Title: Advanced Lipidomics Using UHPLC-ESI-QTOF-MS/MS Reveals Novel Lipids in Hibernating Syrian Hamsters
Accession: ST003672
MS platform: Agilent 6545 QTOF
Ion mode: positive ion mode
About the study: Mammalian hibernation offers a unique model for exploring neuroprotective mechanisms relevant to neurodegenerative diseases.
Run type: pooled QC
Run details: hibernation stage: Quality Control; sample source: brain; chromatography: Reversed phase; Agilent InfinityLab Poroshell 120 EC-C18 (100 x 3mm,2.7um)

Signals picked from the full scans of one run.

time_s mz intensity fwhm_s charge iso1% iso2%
312 792.574 1.2e4 15 1 50 14
315 222.112 1.9e4 175 - - -
327 534.499 1.1e4 5 1 41 8
332 657.235 2.7e4 6 1 28 8
332 941.476 1.3e4 6 2 95 -
339 440.410 1.3e4 6 1 28 6
344 102.128 2.6e4 174 - - -
348 429.373 2.8e4 6 1 32 6
351 623.503 9.6e3 6 1 48 12
355 675.543 1.2e4 6 1 45 11
362 599.504 8.8e4 6 1 35 8
362 881.515 3.2e4 6 1 50 15
362 859.533 2.6e4 6 1 49 16
362 903.497 1.5e4 6 1 48 13
369 625.519 4.3e4 7 1 41 9
369 885.548 2.0e4 8 1 47 16
369 907.530 1.9e4 7 1 50 16
370 878.569 3.5e4 6 1 59 19
370 936.622 1.0e4 5 1 58 19
372 1568.864 1.1e4 6 1 72 36
373 808.512 1.3e4 13 1 51 -
374 589.461 8.7e4 7 1 32 9
374 531.408 1.8e4 7 1 31 9
374 599.503 1.1e4 7 1 44 15
378 834.528 2.0e4 13 1 48 -
378 804.553 1.4e4 10 1 49 14
379 836.524 3.0e4 6 1 51 15
383 854.569 4.7e4 6 1 54 15
383 744.598 1.1e4 6 1 45 12
390 793.548 1.0e4 7 1 46 14
392 780.553 1.6e4 9 1 52 14
392 111.092 1.4e4 374 - - -
393 812.523 1.9e4 7 1 50 13
397 830.569 3.0e4 7 1 48 13
398 728.604 3.9e4 7 1 46 11
398 750.585 1.6e4 7 1 41 16
402 738.507 1.5e4 7 1 45 -
403 769.548 1.1e4 7 1 45 14
404 728.522 9.5e3 6 1 49 -
407 788.522 1.2e4 7 1 45 15
412 806.569 2.0e4 7 1 45 15
412 139.123 1.1e4 306 - - -
418 577.519 1.9e4 9 1 38 9
428 568.541 1.1e4 9 1 35 -
432 640.588 1.5e4 21 1 44 10
433 725.557 3.6e4 6 1 39 10
433 931.528 1.8e4 7 1 50 16
433 814.606 9.7e3 7 1 47 15
434 627.536 1.6e5 7 1 41 9
434 887.565 4.9e4 7 1 51 14
434 756.554 3.0e4 11 1 45 12
434 856.585 1.3e4 7 1 61 -
434 945.617 1.1e4 7 1 53 17
434 904.591 1.1e4 8 1 55 19
435 703.577 1.8e6 7 1 40 8
435 598.486 1.6e4 6 1 43 15
436 909.547 1.0e5 7 1 44 13
436 577.519 6.9e4 7 1 38 8
436 656.540 2.3e4 6 1 40 13
436 832.585 1.3e4 8 - - -
436 881.602 1.0e4 6 - - -
436 443.305 1.0e4 15 1 25 9
437 771.515 5.0e4 6 1 38 11
437 395.305 1.1e4 15 1 22 8
437 409.321 1.0e4 13 1 25 9
438 836.546 6.7e5 9 1 50 12
438 858.527 1.7e5 9 1 47 12
438 369.351 1.3e4 8 1 27 5
439 706.540 8.9e5 8 1 41 8
439 764.591 1.6e5 8 1 37 8
439 762.528 5.5e4 15 1 44 -
439 800.636 2.3e4 7 1 47 14
441 784.510 1.8e4 11 1 48 -
441 782.569 1.2e4 11 - - -
442 880.507 2.6e4 19 1 49 15
442 892.617 1.2e4 7 1 52 -
443 894.597 1.2e4 17 1 50 19
444 758.625 1.8e4 8 1 47 13
444 882.601 1.6e4 7 1 52 17
444 902.489 1.1e4 19 1 49 16
444 700.572 9.9e3 7 1 50 15
445 536.504 2.7e4 6 1 41 8
445 518.493 1.5e4 6 1 37 8
445 722.554 1.2e4 8 1 45 -
446 806.572 3.8e6 10 1 48 13
446 594.557 7.2e4 7 1 40 8
447 864.625 1.2e6 9 1 54 13
447 1612.130 9.7e3 6 1 98 54
448 828.553 2.0e5 8 1 47 11
448 844.525 1.0e4 8 1 54 20
453 729.592 2.9e5 8 1 40 8
453 751.572 2.5e4 10 1 43 11
454 732.556 2.3e6 12 1 43 9
454 790.609 9.0e5 12 1 45 9
454 754.537 1.4e5 12 1 39 9
455 788.544 8.5e4 15 1 40 -
455 810.525 1.9e4 16 1 46 -
459 832.587 7.4e5 8 1 52 13
459 890.640 2.7e5 8 1 50 13
459 854.567 5.1e4 8 1 49 14
459 840.554 2.9e4 8 1 53 16
460 786.505 1.5e5 7 1 41 -
460 822.576 7.9e4 7 1 47 11
460 808.486 2.4e4 9 1 45 -
460 1528.036 1.1e4 6 1 84 46
461 764.525 7.1e5 8 1 45 10
467 782.572 4.7e6 9 1 47 12
467 840.625 1.4e6 10 1 49 12
467 804.553 3.2e5 9 1 45 -
467 1564.130 2.1e4 6 1 92 46
467 820.525 1.7e4 9 1 45 21
467 690.507 1.1e4 9 1 40 10
472 790.540 2.5e5 9 1 43 10
472 812.535 4.2e4 17 1 46 12
472 705.590 2.0e4 9 1 46 11
472 848.591 1.9e4 9 1 48 15
473 834.515 1.2e4 16 1 52 -
475 821.581 2.3e4 8 1 54 -
477 445.368 1.1e4 8 1 26 5
479 830.567 7.4e4 8 1 47 -
480 758.572 1.7e6 9 1 44 10
480 808.587 9.0e5 9 1 48 11
480 816.624 6.2e5 9 1 45 10
480 866.640 3.1e5 9 1 48 12
480 780.552 1.5e5 8 1 42 -
481 740.524 4.3e5 8 1 40 8
481 762.506 6.9e4 8 1 39 -
481 798.575 3.2e4 9 1 47 12
481 716.522 2.6e4 10 1 42 10
481 784.487 1.8e4 10 1 44 -
481 706.538 1.7e4 9 1 45 10
482 747.565 1.1e5 9 1 42 10
483 820.585 1.0e4 9 - - -
484 717.590 2.3e4 9 1 40 23
490 720.554 9.7e4 9 1 37 8
491 778.607 2.7e4 10 1 46 12
491 881.564 9.2e3 16 1 54 17
493 773.580 3.1e4 9 1 50 15
494 766.540 3.4e5 10 1 42 9
494 784.586 1.5e5 10 1 43 10
494 788.524 5.2e4 10 1 48 -
494 842.638 4.6e4 8 1 49 13
494 824.591 3.4e4 8 1 49 13
494 790.575 1.2e4 7 1 46 13
494 806.567 1.1e4 9 1 45 -
495 810.504 2.0e4 11 1 44 -
496 797.581 5.3e4 7 1 44 12
500 761.581 1.9e4 14 1 43 11
500 820.585 1.4e4 9 1 51 16
505 125.107 1.9e4 104 1 9 -
506 139.123 1.0e4 104 - - -
507 746.570 1.5e5 12 1 39 -
507 796.585 9.4e3 12 - - -
508 742.538 2.4e4 10 1 42 12
511 804.623 5.4e4 8 1 42 -
513 748.529 4.8e5 9 1 41 9
513 784.586 1.8e5 9 1 44 10
513 806.580 9.9e4 7 1 43 -
513 770.510 9.7e4 9 1 41 10
513 842.639 8.3e4 7 1 50 12
513 792.491 2.6e4 11 1 45 11
514 808.586 1.4e5 9 1 40 -
514 866.638 5.7e4 7 1 47 14
514 787.600 2.7e4 9 1 42 11
514 792.590 1.5e4 9 1 50 16
514 830.567 9.4e3 8 1 52 -
515 429.373 1.6e4 9 - - -
516 778.538 1.1e4 10 1 54 -
517 811.599 1.5e4 18 1 46 13
519 111.092 1.4e4 103 - - -
519 605.550 1.3e4 10 1 42 11
520 838.559 1.9e4 20 - - -
521 102.128 2.3e4 103 - - -
523 772.585 1.6e4 16 1 51 -
524 718.574 2.1e4 14 1 46 11
525 796.585 2.7e4 10 1 47 13
526 774.544 2.6e5 11 1 45 10
526 832.596 4.7e4 9 1 49 45
526 796.525 4.3e4 11 1 48 13
526 818.507 1.7e4 11 1 46 13
526 854.637 1.2e4 9 1 53 16
528 766.581 2.7e5 8 1 39 -
528 802.652 1.6e5 8 1 43 11
528 744.598 5.2e4 10 1 45 12
528 726.588 3.9e4 9 1 48 13
528 782.556 1.0e4 8 1 46 -
531 766.539 2.9e4 8 1 50 14
534 750.543 4.0e4 9 1 47 11
534 429.373 1.3e4 10 - - -
537 668.619 1.7e4 18 1 46 -
538 596.574 5.1e5 8 1 36 6
538 560.501 4.9e4 8 1 37 6
538 538.520 4.4e4 8 1 37 8
538 520.509 3.1e4 8 1 35 7
538 768.491 1.7e4 9 1 43 13
539 724.529 2.8e5 8 1 39 8
539 746.510 4.5e4 9 1 44 -
540 782.581 4.3e4 7 1 45 -
540 700.527 1.6e4 11 1 41 13
540 754.539 1.1e4 10 1 49 -
